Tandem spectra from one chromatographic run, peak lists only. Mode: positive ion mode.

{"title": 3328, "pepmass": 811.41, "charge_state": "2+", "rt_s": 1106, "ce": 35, "peakList": {"666.49": 0.090,"680.14": 0.545,"680.97": 0.105,"722.66": 0.134,"727.71": 0.045,"736.65": 1.000,"737.46": 0.244,"787.91": 0.086,"788.59": 0.146,"793.34": 0.049,"794.16": 0.062,"1065.39": 0.066,"1066.43": 0.053,"1164.53": 0.149,"1165.57": 0.156,"1166.61": 0.051,"1221.57": 0.050,"1222.56": 0.078}}

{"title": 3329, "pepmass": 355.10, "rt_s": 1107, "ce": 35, "peakList": {"145.02": 0.044,"163.10": 1.000,"193.20": 0.034}}

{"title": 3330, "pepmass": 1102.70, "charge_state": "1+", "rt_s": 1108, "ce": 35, "peakList": {"339.09": 0.106,"485.21": 0.139,"486.37": 0.201,"504.29": 0.056,"607.29": 0.118,"608.29": 0.095,"647.29": 0.250,"648.29": 0.327,"665.38": 0.916,"666.28": 1.000,"874.48": 0.069,"892.35": 0.136,"893.41": 0.060,"971.58": 0.094,"989.55": 0.087,"1044.34": 0.366,"1083.55": 0.055,"1084.51": 0.541}}

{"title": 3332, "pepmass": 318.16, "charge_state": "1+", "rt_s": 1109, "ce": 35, "peakList": {"112.20": 0.029,"139.28": 0.027,"144.16": 0.302,"157.19": 0.251,"158.19": 0.545,"175.16": 1.000,"201.03": 0.058,"239.25": 0.042,"240.25": 0.024,"258.22": 0.295,"259.11": 0.041,"283.04": 0.021,"300.17": 0.946,"301.21": 0.795}}

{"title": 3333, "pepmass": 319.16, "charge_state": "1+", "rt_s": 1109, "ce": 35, "peakList": {"112.16": 0.033,"139.12": 0.028,"144.10": 0.267,"145.20": 0.093,"157.18": 0.200,"158.17": 0.504,"159.17": 0.120,"175.14": 0.867,"176.21": 0.212,"201.12": 0.042,"239.37": 0.022,"240.20": 0.037,"258.15": 0.170,"259.14": 0.133,"284.18": 0.025,"300.14": 0.584,"301.12": 1.000,"302.16": 0.362}}

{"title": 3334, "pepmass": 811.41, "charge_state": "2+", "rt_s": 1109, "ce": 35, "peakList": {"666.16": 0.080,"679.81": 0.192,"680.56": 0.388,"722.67": 0.090,"723.51": 0.034,"736.73": 1.000,"737.54": 0.192,"788.20": 0.140,"788.95": 0.059,"793.21": 0.048,"793.90": 0.047,"1065.47": 0.064,"1066.48": 0.047,"1164.54": 0.104,"1165.54": 0.137,"1166.60": 0.036,"1221.58": 0.050,"1222.67": 0.072}}

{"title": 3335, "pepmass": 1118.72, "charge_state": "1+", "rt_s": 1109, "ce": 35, "peakList": {"484.00": 0.366,"623.19": 0.233,"639.10": 0.070,"653.19": 0.959,"776.11": 1.000,"808.16": 0.166,"826.21": 0.455,"842.95": 0.747,"850.07": 0.245,"863.87": 0.139,"905.22": 0.424,"922.94": 0.326,"932.37": 0.163}}

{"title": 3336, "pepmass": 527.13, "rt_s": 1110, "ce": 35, "peakList": {"162.15": 0.550,"323.98": 1.000,"509.24": 0.040}}

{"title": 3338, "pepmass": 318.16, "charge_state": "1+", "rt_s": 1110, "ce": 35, "peakList": {"112.14": 0.026,"139.26": 0.035,"144.09": 0.326,"157.17": 0.202,"158.12": 0.538,"175.19": 1.000,"201.21": 0.038,"239.19": 0.022,"240.27": 0.040,"258.11": 0.258,"259.15": 0.038,"283.18": 0.024,"300.18": 0.934,"301.14": 0.831}}

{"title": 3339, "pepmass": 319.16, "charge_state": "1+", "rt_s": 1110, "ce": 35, "peakList": {"112.17": 0.030,"113.07": 0.023,"144.08": 0.279,"145.09": 0.130,"157.11": 0.194,"158.12": 0.609,"159.17": 0.156,"175.17": 0.875,"176.16": 0.264,"201.07": 0.041,"240.17": 0.039,"241.18": 0.028,"258.12": 0.160,"259.07": 0.197,"284.19": 0.025,"300.14": 0.549,"301.15": 1.000,"302.18": 0.566}}

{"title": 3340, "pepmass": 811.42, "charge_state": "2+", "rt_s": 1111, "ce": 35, "peakList": {"665.75": 0.060,"666.52": 0.110,"679.87": 0.275,"680.59": 0.471,"722.74": 0.133,"728.18": 0.055,"736.68": 1.000,"737.49": 0.395,"787.90": 0.062,"788.56": 0.182,"793.24": 0.057,"794.05": 0.075,"1065.61": 0.057,"1066.55": 0.058,"1164.55": 0.152,"1165.60": 0.160,"1221.55": 0.052,"1222.67": 0.074}}

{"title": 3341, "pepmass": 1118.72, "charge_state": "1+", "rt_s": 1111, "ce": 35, "peakList": {"487.12": 0.237,"500.63": 0.542,"676.83": 0.788,"756.60": 0.446,"830.06": 0.766,"952.23": 0.668,"1100.21": 1.000}}

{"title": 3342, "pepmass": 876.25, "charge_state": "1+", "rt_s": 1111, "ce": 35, "peakList": {"346.19": 0.033,"351.09": 0.161,"369.06": 0.649,"421.08": 0.032,"439.14": 0.080,"530.95": 1.000,"651.99": 0.060,"713.52": 0.044,"736.88": 0.034,"744.97": 0.020,"801.42": 0.058,"840.09": 0.023,"851.39": 0.024,"857.88": 0.053}}

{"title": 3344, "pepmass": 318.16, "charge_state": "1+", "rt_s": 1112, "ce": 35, "peakList": {"112.15": 0.027,"116.13": 0.024,"139.22": 0.036,"144.09": 0.305,"157.19": 0.246,"158.09": 0.561,"175.14": 0.924,"201.19": 0.055,"240.22": 0.046,"258.08": 0.242,"259.25": 0.054,"300.13": 1.000,"301.10": 0.770}}

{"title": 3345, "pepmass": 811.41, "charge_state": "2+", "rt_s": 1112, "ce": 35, "peakList": {"666.32": 0.125,"679.84": 0.199,"680.48": 0.370,"722.70": 0.124,"728.06": 0.067,"736.65": 1.000,"737.48": 0.252,"788.19": 0.195,"789.08": 0.057,"793.62": 0.090,"801.81": 0.044,"995.43": 0.044,"1065.47": 0.054,"1066.51": 0.050,"1164.55": 0.126,"1165.59": 0.125,"1221.68": 0.053,"1222.62": 0.061}}

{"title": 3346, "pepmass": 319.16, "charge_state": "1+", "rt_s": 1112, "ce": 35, "peakList": {"112.16": 0.041,"139.14": 0.029,"144.11": 0.300,"145.13": 0.067,"157.18": 0.220,"158.13": 0.638,"159.12": 0.088,"175.16": 0.927,"176.23": 0.137,"201.07": 0.044,"239.15": 0.029,"240.15": 0.039,"258.11": 0.208,"259.12": 0.129,"284.14": 0.031,"300.22": 0.828,"301.20": 1.000,"302.16": 0.263}}

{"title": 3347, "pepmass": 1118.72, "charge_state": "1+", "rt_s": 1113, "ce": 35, "peakList": {"607.38": 0.391,"610.36": 0.199,"639.06": 0.419,"711.29": 0.267,"760.31": 0.112,"780.56": 0.583,"879.24": 0.081,"896.13": 0.236,"952.33": 0.443,"1005.25": 0.422,"1024.82": 1.000,"1099.94": 0.174}}

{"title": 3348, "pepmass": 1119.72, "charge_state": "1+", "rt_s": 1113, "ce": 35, "peakList": {"581.02": 0.462,"795.42": 0.759,"897.48": 0.764,"906.36": 0.982,"952.26": 0.518,"960.64": 1.000}}

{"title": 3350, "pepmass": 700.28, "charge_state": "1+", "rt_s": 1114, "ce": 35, "peakList": {"204.87": 0.146,"235.01": 1.000,"263.14": 0.033,"271.23": 0.117,"291.15": 0.045,"310.97": 0.063,"323.16": 0.169,"332.21": 0.027,"341.16": 0.543,"358.35": 0.066,"358.98": 0.071,"490.32": 0.044,"519.68": 0.079,"520.31": 0.045,"548.90": 0.027,"657.24": 0.036,"664.07": 0.036,"682.47": 0.038}}

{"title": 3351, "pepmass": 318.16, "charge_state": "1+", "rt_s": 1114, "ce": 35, "peakList": {"112.18": 0.051,"139.17": 0.029,"144.16": 0.298,"157.14": 0.184,"158.18": 0.546,"175.20": 0.943,"201.19": 0.058,"239.16": 0.038,"240.14": 0.038,"258.10": 0.292,"259.08": 0.026,"283.09": 0.029,"300.16": 1.000,"301.15": 0.658}}

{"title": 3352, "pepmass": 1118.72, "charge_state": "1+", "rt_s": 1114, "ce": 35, "peakList": {"418.41": 0.548,"600.09": 0.449,"699.21": 0.187,"743.00": 0.927,"915.43": 0.321,"921.10": 0.730,"969.13": 0.307,"977.04": 0.173,"1037.95": 0.627,"1044.36": 0.294,"1061.37": 0.495,"1099.93": 1.000}}

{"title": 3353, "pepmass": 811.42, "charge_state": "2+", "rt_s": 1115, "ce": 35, "peakList": {"666.14": 0.185,"679.79": 0.240,"680.47": 0.529,"722.65": 0.185,"727.99": 0.087,"736.42": 0.800,"737.08": 1.000,"737.98": 0.067,"788.25": 0.241,"789.07": 0.093,"793.53": 0.133,"801.94": 0.067,"1065.50": 0.073,"1066.58": 0.077,"1164.54": 0.181,"1165.53": 0.188,"1166.57": 0.068,"1222.54": 0.093}}

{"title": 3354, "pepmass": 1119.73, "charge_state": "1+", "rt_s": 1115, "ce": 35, "peakList": {"669.10": 1.000,"676.06": 0.999}}

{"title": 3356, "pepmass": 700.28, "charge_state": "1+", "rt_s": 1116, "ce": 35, "peakList": {"204.99": 0.064,"219.55": 0.028,"234.93": 0.991,"235.57": 0.033,"271.12": 0.093,"279.26": 0.049,"291.19": 0.067,"308.09": 0.028,"323.26": 0.120,"341.07": 1.000,"357.93": 0.044,"358.63": 0.063,"490.37": 0.035,"519.59": 0.049,"520.37": 0.104,"565.76": 0.030,"635.63": 0.036,"681.20": 0.044}}

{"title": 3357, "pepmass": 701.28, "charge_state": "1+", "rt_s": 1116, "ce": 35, "peakList": {"228.14": 0.214,"234.86": 0.805,"235.94": 0.250,"323.19": 0.143,"326.25": 0.146,"341.29": 0.652,"342.20": 0.725,"358.25": 0.163,"454.27": 0.164,"490.47": 0.193,"538.88": 0.351,"554.28": 0.152,"602.85": 0.210,"631.27": 1.000,"632.60": 0.143,"667.00": 0.513,"669.09": 0.143,"683.43": 0.220}}

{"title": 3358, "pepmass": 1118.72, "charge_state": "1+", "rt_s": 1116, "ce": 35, "peakList": {"611.35": 0.126,"668.23": 0.655,"925.98": 0.063,"936.74": 0.198,"1054.15": 1.000,"1088.60": 0.800}}

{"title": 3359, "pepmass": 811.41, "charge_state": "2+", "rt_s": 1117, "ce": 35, "peakList": {"666.18": 0.154,"679.78": 0.208,"680.46": 0.582,"722.76": 0.161,"728.11": 0.088,"736.39": 0.592,"737.09": 1.000,"788.31": 0.257,"793.33": 0.075,"794.02": 0.081,"802.30": 0.050,"1065.49": 0.083,"1066.49": 0.078,"1164.48": 0.138,"1165.43": 0.189,"1166.61": 0.063,"1221.63": 0.083,"1222.64": 0.077}}

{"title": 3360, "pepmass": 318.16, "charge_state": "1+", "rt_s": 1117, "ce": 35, "peakList": {"102.18": 0.028,"112.13": 0.024,"130.24": 0.031,"139.10": 0.026,"144.13": 0.327,"157.18": 0.228,"158.16": 0.625,"175.11": 1.000,"201.09": 0.056,"239.22": 0.033,"240.12": 0.041,"257.07": 0.020,"258.09": 0.299,"259.25": 0.039,"283.15": 0.034,"300.14": 0.938,"301.15": 0.801}}

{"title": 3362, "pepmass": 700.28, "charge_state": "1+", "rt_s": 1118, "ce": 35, "peakList": {"204.97": 0.074,"234.97": 0.974,"263.15": 0.050,"271.22": 0.111,"291.02": 0.091,"311.08": 0.041,"313.25": 0.038,"323.24": 0.154,"325.23": 0.051,"341.16": 1.000,"358.75": 0.179,"490.53": 0.027,"518.04": 0.036,"518.67": 0.060,"520.01": 0.144,"520.73": 0.066,"537.39": 0.040,"593.08": 0.027}}

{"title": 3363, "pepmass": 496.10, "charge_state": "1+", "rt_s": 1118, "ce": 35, "peakList": {"170.32": 0.096,"213.21": 0.087,"217.97": 0.064,"221.26": 0.032,"222.16": 0.045,"224.39": 0.075,"261.91": 0.056,"297.20": 0.066,"311.25": 0.052,"375.20": 0.029,"397.22": 0.040,"398.99": 0.099,"424.72": 0.080,"427.56": 0.080,"433.27": 0.037,"450.53": 0.164,"464.85": 0.045,"479.03": 1.000}}

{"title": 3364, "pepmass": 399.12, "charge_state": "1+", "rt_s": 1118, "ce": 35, "peakList": {"160.19": 0.283,"237.00": 1.000,"279.01": 0.028,"382.13": 0.025}}

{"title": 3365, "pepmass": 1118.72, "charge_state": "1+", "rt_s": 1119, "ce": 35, "peakList": {"860.73": 0.482,"962.73": 1.000,"1020.14": 0.983}}

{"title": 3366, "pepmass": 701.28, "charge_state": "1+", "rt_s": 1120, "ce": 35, "peakList": {"204.90": 0.362,"235.11": 0.350,"236.17": 0.190,"309.18": 0.152,"323.43": 0.093,"342.14": 1.000,"358.25": 0.149,"463.00": 0.276,"495.13": 0.176,"516.95": 0.181,"520.54": 0.510,"536.37": 0.152,"537.38": 0.095,"599.53": 0.096,"632.63": 0.179,"642.74": 0.155,"665.27": 0.138,"682.62": 0.342}}

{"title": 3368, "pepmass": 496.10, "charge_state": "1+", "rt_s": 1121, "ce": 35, "peakList": {"183.99": 0.031,"226.93": 0.051,"248.84": 0.090,"310.58": 0.036,"317.86": 0.083,"351.00": 0.045,"367.23": 0.035,"374.94": 0.098,"375.96": 0.038,"376.58": 0.048,"378.12": 0.044,"398.97": 0.666,"404.82": 0.035,"416.12": 0.056,"432.52": 0.029,"450.01": 0.046,"475.82": 0.031,"478.58": 1.000}}

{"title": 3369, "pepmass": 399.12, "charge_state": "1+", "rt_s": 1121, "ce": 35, "peakList": {"160.18": 0.279,"237.09": 1.000,"279.07": 0.031,"382.07": 0.024}}

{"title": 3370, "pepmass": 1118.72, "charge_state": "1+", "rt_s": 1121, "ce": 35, "peakList": {"556.27": 1.000,"667.66": 0.243,"844.93": 1.000}}

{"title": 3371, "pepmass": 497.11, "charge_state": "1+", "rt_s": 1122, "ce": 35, "peakList": {"160.19": 0.173,"262.33": 0.130,"310.08": 0.122,"320.23": 0.051,"331.19": 0.135,"338.21": 0.062,"350.04": 0.178,"375.18": 0.379,"381.76": 0.298,"399.66": 0.051,"405.05": 0.128,"410.57": 0.053,"415.64": 0.256,"471.74": 0.145,"479.17": 1.000,"480.06": 0.156,"482.95": 0.147,"487.16": 0.117}}

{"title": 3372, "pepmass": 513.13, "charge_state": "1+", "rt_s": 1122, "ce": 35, "peakList": {"227.95": 0.244,"333.32": 0.094,"334.95": 0.290,"350.92": 0.282,"375.37": 0.662,"395.32": 1.000,"442.37": 0.336,"453.97": 0.697,"461.05": 0.743,"469.20": 0.579,"480.28": 0.115,"483.49": 0.200,"495.18": 0.614,"504.77": 0.255}}

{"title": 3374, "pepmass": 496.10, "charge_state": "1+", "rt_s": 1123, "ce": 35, "peakList": {"221.21": 0.048,"266.97": 0.061,"271.54": 0.051,"293.11": 0.161,"329.87": 0.074,"365.18": 0.070,"366.18": 0.053,"375.24": 0.208,"398.75": 1.000,"404.00": 0.168,"409.19": 0.120,"416.08": 0.131,"423.34": 0.050,"428.02": 0.050,"449.75": 0.091,"475.68": 0.184,"478.27": 0.845,"479.11": 0.987}}

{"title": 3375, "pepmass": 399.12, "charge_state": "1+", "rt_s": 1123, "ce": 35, "peakList": {"160.19": 0.273,"237.05": 1.000,"278.98": 0.039}}

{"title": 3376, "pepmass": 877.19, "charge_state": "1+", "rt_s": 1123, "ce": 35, "peakList": {"266.41": 0.111,"360.05": 0.143,"369.12": 0.465,"473.14": 0.234,"474.65": 0.114,"490.05": 0.173,"524.36": 0.190,"531.25": 0.197,"583.34": 0.157,"607.35": 0.139,"651.97": 0.157,"653.41": 0.414,"676.95": 0.183,"683.04": 0.276,"745.62": 0.099,"785.72": 0.187,"828.60": 0.148,"835.23": 1.000}}

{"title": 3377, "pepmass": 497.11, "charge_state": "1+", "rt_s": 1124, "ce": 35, "peakList": {"160.36": 0.233,"272.50": 0.105,"283.21": 0.065,"316.31": 0.102,"319.16": 0.094,"329.06": 0.062,"375.14": 0.202,"378.93": 0.065,"399.15": 0.081,"399.92": 0.317,"405.05": 0.122,"422.13": 0.062,"432.21": 0.064,"465.22": 0.069,"479.02": 1.000,"480.01": 0.133,"480.94": 0.072,"484.91": 0.069}}

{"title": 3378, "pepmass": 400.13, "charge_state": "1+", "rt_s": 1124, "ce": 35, "peakList": {"160.20": 0.151,"161.17": 0.244,"202.53": 0.026,"237.06": 0.429,"238.09": 1.000,"278.89": 0.035,"280.14": 0.104,"323.29": 0.036,"346.06": 0.026,"383.30": 0.029}}

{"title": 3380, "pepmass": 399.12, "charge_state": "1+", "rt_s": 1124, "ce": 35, "peakList": {"160.10": 0.271,"237.04": 1.000,"279.18": 0.025}}

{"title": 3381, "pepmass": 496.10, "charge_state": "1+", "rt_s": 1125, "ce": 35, "peakList": {"244.15": 0.054,"267.24": 0.039,"287.46": 0.020,"297.00": 0.086,"300.24": 0.039,"311.51": 0.033,"330.14": 0.055,"331.39": 0.112,"375.30": 0.041,"398.87": 0.511,"403.25": 0.021,"432.48": 0.087,"468.18": 0.023,"477.33": 0.063,"478.17": 0.448,"478.99": 1.000,"481.98": 0.025,"487.10": 0.022}}

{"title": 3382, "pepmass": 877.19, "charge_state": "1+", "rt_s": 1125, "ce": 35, "peakList": {"334.88": 0.303,"369.19": 0.281,"399.27": 0.271,"403.99": 0.253,"443.23": 0.423,"520.15": 0.240,"530.88": 0.524,"534.90": 0.533,"652.22": 1.000,"657.25": 0.302,"714.76": 0.234,"718.15": 0.619,"736.91": 0.276,"824.43": 0.447,"828.35": 0.470,"841.25": 0.317,"857.76": 0.540,"859.37": 0.823}}

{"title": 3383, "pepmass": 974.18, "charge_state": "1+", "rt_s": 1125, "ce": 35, "peakList": {"468.16": 0.381,"495.15": 0.232,"496.65": 1.000,"615.33": 0.794,"660.20": 0.737,"775.55": 0.287,"925.33": 0.496}}

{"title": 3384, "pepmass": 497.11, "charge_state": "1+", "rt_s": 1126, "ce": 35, "peakList": {"160.16": 0.253,"231.21": 0.046,"267.95": 0.103,"297.21": 0.053,"305.36": 0.067,"318.16": 0.191,"333.16": 0.074,"349.92": 0.122,"375.53": 0.243,"389.35": 0.214,"399.93": 0.568,"416.91": 0.197,"428.82": 0.098,"434.01": 0.245,"460.71": 0.044,"478.89": 1.000,"479.92": 0.508,"483.39": 0.110}}

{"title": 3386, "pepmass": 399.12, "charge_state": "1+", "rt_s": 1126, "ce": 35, "peakList": {"160.14": 0.259,"237.07": 1.000,"279.12": 0.039}}

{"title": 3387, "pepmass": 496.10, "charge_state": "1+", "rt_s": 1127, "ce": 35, "peakList": {"152.29": 0.056,"277.91": 0.046,"283.08": 0.045,"286.00": 0.050,"317.47": 0.031,"321.30": 0.105,"340.27": 0.077,"341.61": 0.089,"357.38": 0.088,"359.19": 0.090,"375.21": 0.259,"398.97": 1.000,"452.24": 0.237,"467.98": 0.052,"474.90": 0.053,"477.68": 0.120,"478.39": 0.950,"479.27": 0.734}}

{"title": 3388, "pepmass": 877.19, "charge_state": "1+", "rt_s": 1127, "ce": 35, "peakList": {"368.88": 1.000,"403.20": 0.432,"455.30": 0.809,"495.22": 0.354,"496.80": 0.513,"520.82": 0.518,"531.43": 0.328,"565.19": 0.389,"652.45": 0.268,"653.22": 0.750,"717.96": 0.309,"719.17": 0.331,"737.14": 0.657,"781.07": 0.250,"828.49": 0.800,"835.24": 0.863,"854.10": 0.480,"859.46": 0.328}}

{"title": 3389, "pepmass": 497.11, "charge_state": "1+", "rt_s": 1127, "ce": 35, "peakList": {"160.28": 0.045,"178.33": 0.137,"185.29": 0.035,"215.33": 0.054,"320.86": 0.043,"335.18": 0.103,"337.17": 0.070,"348.22": 0.075,"350.80": 0.037,"373.15": 0.059,"375.19": 0.049,"376.24": 0.091,"399.88": 0.295,"469.31": 0.054,"476.21": 0.066,"479.20": 1.000,"480.09": 0.169,"482.24": 0.068}}

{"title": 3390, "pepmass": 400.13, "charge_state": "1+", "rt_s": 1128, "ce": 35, "peakList": {"160.14": 0.227,"161.17": 0.257,"221.15": 0.024,"237.10": 0.565,"238.08": 1.000,"279.14": 0.033,"280.18": 0.076,"323.22": 0.035,"346.12": 0.037,"382.25": 0.042,"383.22": 0.036}}

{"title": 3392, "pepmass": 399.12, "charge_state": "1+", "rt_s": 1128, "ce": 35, "peakList": {"160.09": 0.296,"237.09": 1.000,"279.06": 0.032,"382.13": 0.022}}

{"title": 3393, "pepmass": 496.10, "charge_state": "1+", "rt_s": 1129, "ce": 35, "peakList": {"230.20": 0.140,"259.29": 0.084,"283.20": 0.093,"288.33": 0.073,"332.15": 0.075,"334.21": 0.140,"339.16": 0.072,"375.10": 0.490,"398.54": 0.375,"399.25": 0.443,"414.90": 0.242,"436.23": 0.100,"448.07": 0.176,"450.54": 0.155,"477.42": 0.235,"478.51": 1.000,"479.29": 0.858,"485.90": 0.178}}

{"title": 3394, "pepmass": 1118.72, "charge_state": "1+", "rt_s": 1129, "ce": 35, "peakList": {"546.24": 0.134,"611.35": 0.335,"818.70": 0.207,"871.97": 1.000,"884.25": 0.990,"952.57": 0.169}}

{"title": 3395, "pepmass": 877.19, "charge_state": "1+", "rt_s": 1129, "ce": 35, "peakList": {"304.31": 0.448,"345.63": 0.151,"369.25": 0.361,"401.13": 0.160,"437.21": 0.267,"439.22": 0.442,"459.48": 0.317,"538.21": 0.160,"540.24": 0.182,"650.30": 0.365,"674.43": 0.180,"696.18": 0.257,"713.98": 1.000,"743.05": 0.281,"769.01": 0.283,"793.13": 0.178,"802.52": 0.424,"841.11": 0.209}}

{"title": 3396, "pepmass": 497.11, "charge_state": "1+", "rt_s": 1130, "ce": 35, "peakList": {"283.19": 0.078,"321.68": 0.102,"335.48": 0.156,"350.14": 0.090,"375.13": 0.138,"376.07": 0.125,"400.03": 0.541,"405.25": 0.060,"406.15": 0.107,"412.41": 0.087,"423.06": 0.057,"439.60": 0.059,"442.79": 0.195,"450.87": 0.088,"461.08": 0.119,"479.15": 1.000,"480.11": 0.290,"482.39": 0.050}}

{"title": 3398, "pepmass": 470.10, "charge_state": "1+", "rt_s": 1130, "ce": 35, "peakList": {"162.13": 0.256,"324.07": 1.000}}

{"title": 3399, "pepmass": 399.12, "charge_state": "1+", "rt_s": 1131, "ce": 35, "peakList": {"160.13": 0.303,"237.03": 1.000,"279.09": 0.036,"382.11": 0.022}}

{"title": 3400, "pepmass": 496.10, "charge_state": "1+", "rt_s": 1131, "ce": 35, "peakList": {"229.34": 0.135,"231.94": 0.218,"271.06": 0.151,"305.10": 0.096,"335.26": 0.136,"363.87": 0.080,"365.18": 0.111,"375.00": 0.473,"415.22": 0.072,"419.20": 0.140,"438.25": 0.285,"450.11": 0.120,"454.11": 0.113,"464.13": 0.128,"469.32": 0.407,"478.30": 1.000,"479.19": 0.961,"487.22": 0.532}}

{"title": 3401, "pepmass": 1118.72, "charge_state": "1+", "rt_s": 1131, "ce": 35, "peakList": {"546.48": 0.209,"570.43": 0.035,"746.10": 0.139,"985.27": 0.165,"1100.34": 1.000}}

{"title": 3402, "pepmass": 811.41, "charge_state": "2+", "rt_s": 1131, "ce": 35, "peakList": {"666.10": 0.212,"679.80": 0.470,"680.50": 0.532,"722.62": 0.193,"727.98": 0.083,"736.33": 0.758,"736.99": 1.000,"788.09": 0.304,"788.96": 0.097,"793.16": 0.133,"794.00": 0.110,"801.70": 0.099,"1065.50": 0.117,"1066.48": 0.081,"1164.54": 0.231,"1165.54": 0.171,"1221.55": 0.091,"1222.56": 0.079}}

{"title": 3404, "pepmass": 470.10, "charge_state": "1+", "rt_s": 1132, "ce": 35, "peakList": {"162.08": 0.261,"324.01": 1.000}}

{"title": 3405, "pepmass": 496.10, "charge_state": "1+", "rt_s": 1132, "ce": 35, "peakList": {"239.20": 0.076,"244.29": 0.076,"332.08": 0.065,"352.13": 0.266,"375.04": 0.385,"396.32": 0.089,"397.47": 0.071,"398.86": 1.000,"421.33": 0.098,"452.43": 0.104,"453.94": 0.064,"463.01": 0.072,"464.63": 0.077,"466.16": 0.062,"468.24": 0.117,"478.23": 0.370,"479.13": 0.565,"481.77": 0.092}}

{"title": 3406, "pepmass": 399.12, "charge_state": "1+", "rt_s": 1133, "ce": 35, "peakList": {"160.15": 0.302,"237.05": 1.000,"279.12": 0.052,"345.09": 0.021}}

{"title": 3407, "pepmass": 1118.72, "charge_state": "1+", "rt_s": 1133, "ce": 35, "peakList": {"563.94": 0.559,"638.00": 0.647,"732.46": 0.617,"776.23": 0.837,"787.81": 1.000,"889.28": 0.249,"962.09": 0.210}}

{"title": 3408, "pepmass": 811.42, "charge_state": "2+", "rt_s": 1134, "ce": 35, "peakList": {"666.24": 0.137,"666.97": 0.035,"680.21": 0.454,"681.00": 0.125,"723.04": 0.119,"728.41": 0.062,"736.72": 1.000,"737.48": 0.340,"788.42": 0.283,"793.59": 0.066,"1065.49": 0.055,"1066.54": 0.085,"1164.67": 0.115,"1165.65": 0.158,"1166.59": 0.048,"1221.49": 0.047,"1222.54": 0.077,"1223.68": 0.039}}

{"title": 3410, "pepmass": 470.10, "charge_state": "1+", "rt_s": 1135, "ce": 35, "peakList": {"162.12": 0.243,"324.06": 1.000}}

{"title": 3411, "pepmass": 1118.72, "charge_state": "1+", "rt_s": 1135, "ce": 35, "peakList": {"570.16": 0.529,"648.22": 1.000,"723.38": 0.272,"892.28": 0.345,"905.21": 0.591,"956.27": 0.227}}

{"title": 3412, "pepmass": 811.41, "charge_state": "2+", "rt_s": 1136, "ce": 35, "peakList": {"665.75": 0.053,"666.57": 0.116,"680.16": 0.576,"681.10": 0.115,"722.78": 0.117,"736.66": 1.000,"737.49": 0.267,"788.07": 0.151,"788.91": 0.134,"793.40": 0.071,"801.72": 0.056,"994.38": 0.049,"1065.49": 0.053,"1066.53": 0.052,"1164.60": 0.146,"1165.55": 0.113,"1166.58": 0.056,"1222.53": 0.056}}

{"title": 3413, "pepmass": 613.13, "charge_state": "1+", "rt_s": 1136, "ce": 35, "peakList": {"399.16": 0.022,"410.01": 1.000,"450.17": 0.022,"451.25": 0.025}}

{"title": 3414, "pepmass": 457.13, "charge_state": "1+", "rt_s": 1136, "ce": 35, "peakList": {"277.03": 0.078,"295.09": 1.000,"319.08": 0.040,"337.09": 0.075,"361.12": 0.169,"373.21": 0.067,"385.13": 0.029,"403.11": 0.182,"411.07": 0.027,"421.03": 0.093,"438.92": 0.441}}

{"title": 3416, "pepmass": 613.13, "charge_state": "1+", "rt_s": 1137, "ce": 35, "peakList": {"409.99": 1.000}}

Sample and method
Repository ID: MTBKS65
